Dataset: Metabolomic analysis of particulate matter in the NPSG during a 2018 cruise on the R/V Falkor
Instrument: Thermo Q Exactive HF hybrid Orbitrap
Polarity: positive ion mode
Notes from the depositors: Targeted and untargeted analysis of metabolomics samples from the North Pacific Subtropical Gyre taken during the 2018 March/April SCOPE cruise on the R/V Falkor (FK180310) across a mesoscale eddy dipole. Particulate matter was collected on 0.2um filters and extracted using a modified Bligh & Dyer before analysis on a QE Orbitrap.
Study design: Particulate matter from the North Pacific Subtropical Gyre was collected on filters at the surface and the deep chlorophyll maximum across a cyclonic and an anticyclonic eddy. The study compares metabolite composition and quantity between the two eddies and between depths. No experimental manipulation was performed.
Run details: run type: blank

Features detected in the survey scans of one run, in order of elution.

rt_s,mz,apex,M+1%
1187,744.743,7.3e4,-
1187,83.536,1.4e5,-
1187,94.066,6.5e4,-
1188,129.332,2.7e5,-
1188,748.332,1.3e5,-
1188,188.948,1.0e5,-
1188,760.754,1.0e5,-
1189,506.835,1.6e5,-
1189,91.543,1.5e5,-
1189,866.719,1.1e5,-
1189,467.349,1.0e5,-
1189,111.056,7.5e4,-
1189,827.734,7.2e4,-
1190,105.043,1.6e5,-
1190,111.040,1.4e5,-
1190,551.336,1.1e5,-
1190,615.796,1.0e5,-
1191,508.830,2.2e5,-
1191,608.794,1.7e5,-
1191,743.746,1.2e5,-
1191,761.292,1.2e5,-
1191,315.906,1.1e5,-
1191,360.922,9.6e4,-
1192,638.778,2.8e5,-
1192,425.853,2.5e5,-
1192,445.355,1.9e5,-
1192,524.812,1.5e5,-
1193,403.364,1.5e5,-
1193,248.931,1.5e5,-
1193,348.878,1.2e5,-
1193,876.276,1.2e5,-
1193,61.975,9.0e4,-
1193,210.943,8.9e4,-
1193,805.757,8.4e4,-
1194,784.739,1.0e5,-
1195,442.862,2.7e5,-
1195,895.784,2.0e5,-
1195,646.307,1.5e5,-
1195,719.302,1.1e5,-
1195,637.782,3.0e5,-
1195,542.815,1.7e5,-
1195,582.838,1.4e5,-
1195,445.854,1.4e5,-
1196,444.872,2.1e5,-
1196,478.840,1.9e5,-
1196,91.543,1.8e5,-
1196,443.838,1.1e5,-
1196,110.071,1.1e5,-
1196,254.932,1.0e5,-
1197,782.737,2.0e5,-
1197,604.816,1.5e5,-
1197,866.760,1.2e5,-
1198,454.843,2.3e5,-
1199,455.846,2.9e5,-
1199,792.790,1.9e5,-
1199,334.898,1.8e5,-
1199,509.347,1.7e5,-
1199,688.301,1.6e5,-
1199,610.802,1.4e5,-
1199,294.913,1.3e5,-
1199,497.831,8.5e4,-
1201,87.092,2.3e5,-
1201,666.820,2.1e5,-
1201,520.336,1.9e5,-
1201,64.987,1.5e5,-
1201,101.026,1.2e5,-
1202,333.902,2.5e5,-
1202,761.794,1.7e5,-
1202,478.340,1.6e5,-
1202,349.881,1.5e5,-
1203,129.030,1.8e5,-
1203,60.056,7.0e4,-
1204,664.850,2.3e5,-
1204,885.294,2.1e5,-
1204,549.366,1.4e5,-
1204,626.797,1.4e5,-
1204,61.975,1.0e5,-
1204,348.878,9.5e4,-
1205,438.865,2.7e5,-
1205,544.829,2.1e5,-
1205,228.940,1.5e5,-
1205,98.072,1.3e5,-
1205,506.835,9.3e4,-
1206,90.526,2.1e5,-
1206,657.301,1.9e5,-
1206,721.773,1.3e5,-
1206,558.823,1.3e5,-
1206,624.830,1.1e5,-
1206,497.832,1.1e5,-
1207,551.338,1.9e5,-
1207,99.532,1.1e5,-
1208,613.839,1.9e5,-
1209,510.851,2.2e5,-
1209,128.876,1.9e5,-
1209,719.801,1.6e5,-
1210,485.829,1.5e5,-
1210,866.720,1.3e5,-
1211,467.847,1.8e5,-
1211,478.341,2.2e5,-
1211,822.746,1.7e5,-
